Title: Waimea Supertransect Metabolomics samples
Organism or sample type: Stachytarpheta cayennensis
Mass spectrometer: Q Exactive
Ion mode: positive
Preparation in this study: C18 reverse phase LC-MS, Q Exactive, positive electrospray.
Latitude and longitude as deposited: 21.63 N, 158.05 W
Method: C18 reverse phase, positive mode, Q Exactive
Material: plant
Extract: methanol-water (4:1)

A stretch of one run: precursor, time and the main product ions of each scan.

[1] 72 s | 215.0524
116.0709/100.00 215.0522/37.62 117.0548/3.42 176.9377/3.33 90.9483/2.89 84.9601/2.78 191.9895/2.37 102.9713/2.07

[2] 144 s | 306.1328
306.1333/100.00 247.0574/53.76 220.0967/46.04 265.0679/35.11 87.0446/19.32 188.0704/14.22 215.0319/7.63 275.1158/6.57 205.0732/5.82 229.0474/3.94
276.0865/3.72 265.0399/3.70 190.0863/3.59 189.0783/3.56 205.0176/2.77 291.1108/2.32 237.0439/2.17 158.0597/2.13 160.0755/1.95 117.0550/1.80
283.0483/1.72 84.9601/1.56 158.9960/1.35

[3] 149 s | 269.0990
269.0983/100.00 237.0940/13.56 200.9738/10.46 244.0885/2.96 137.9626/2.72

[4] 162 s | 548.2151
350.1421/100.00 201.1276/28.69 247.1330/19.27 229.1225/19.21 219.1371/15.98 132.0112/14.12 233.1172/11.21 199.1119/6.84 512.1951/6.64 231.1382/5.88
243.0840/4.02 217.1221/3.99 191.1076/3.42 97.0287/3.38 211.1111/3.16 213.1272/2.85 85.0291/2.57 468.5415/2.51 340.3408/2.45 265.1403/2.44

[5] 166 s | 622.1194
209.0808/100.00 307.9980/58.89 410.0287/53.91 275.9915/40.38 277.0005/29.00 191.0700/22.79 177.0551/21.02 263.9720/19.80 195.0661/18.32 322.0136/13.32
396.0360/12.05 378.0226/10.96 266.9958/10.73 235.9769/9.25 234.1126/9.23 185.9617/8.59 302.0091/7.30 304.0020/7.11 287.9928/6.92 311.9932/6.73
209.9621/6.67 392.0208/6.58 149.0591/5.76 541.2169/5.65 204.1854/4.54 186.9695/4.37 291.8019/4.37 310.2196/4.34

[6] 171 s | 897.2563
445.1015/100.00 491.1063/59.96 427.0909/45.17 265.0386/43.24 325.0596/41.41 307.0488/38.06 251.0229/37.16 283.0490/37.16 377.0545/24.71 233.0125/19.31
349.0584/17.71 223.0270/17.49 219.0178/16.52 199.0279/12.83 289.0377/11.74 237.0277/10.71 367.0697/10.18 429.1353/10.07 181.0173/8.66 395.0640/7.42
303.0381/7.36 409.0796/7.28 201.0077/6.95 269.0348/6.67 91.9464/6.25 158.9960/5.25 235.0250/5.15 343.0698/4.77

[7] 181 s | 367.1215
199.1118/100.00 229.1223/81.98 230.1301/53.47 200.1192/7.07 211.1118/6.27 201.1274/5.24 128.0708/5.02 215.1068/3.74 184.0878/3.43 129.0746/2.96
171.1167/2.96 156.0933/2.45 367.1264/2.26 213.1267/2.04

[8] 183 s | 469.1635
469.1683/100.00 337.0540/17.22 203.0317/16.43 181.0499/12.08 433.1831/6.23 275.1613/5.54 307.1143/3.70 423.1417/3.38 451.1918/3.20 250.0824/2.51
211.0009/2.43 348.8806/2.38 133.0399/2.24

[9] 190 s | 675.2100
451.1425/100.00 675.2085/51.22 387.1813/11.74 265.1109/11.41 450.1353/10.97 625.1716/9.57 391.1214/8.56 297.1006/7.14 327.1594/5.84 264.2270/4.28
525.1191/4.06 178.9917/3.27 81.0342/2.84

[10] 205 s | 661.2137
515.1531/100.00 661.2088/59.42 435.2001/11.40 619.2711/7.70 395.1415/7.28 449.8820/7.24 508.8195/6.24 163.1442/6.16 271.1453/5.99 133.0400/5.28

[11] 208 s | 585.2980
195.0652/100.00 247.1331/12.47 133.0650/8.49 177.0546/7.63 217.1223/2.38 211.1118/2.27 199.1112/2.07 229.1224/2.06

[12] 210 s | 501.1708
273.0708/100.00 255.0602/12.96 241.0446/12.78 211.0341/5.70 243.0602/4.72 169.0235/3.82
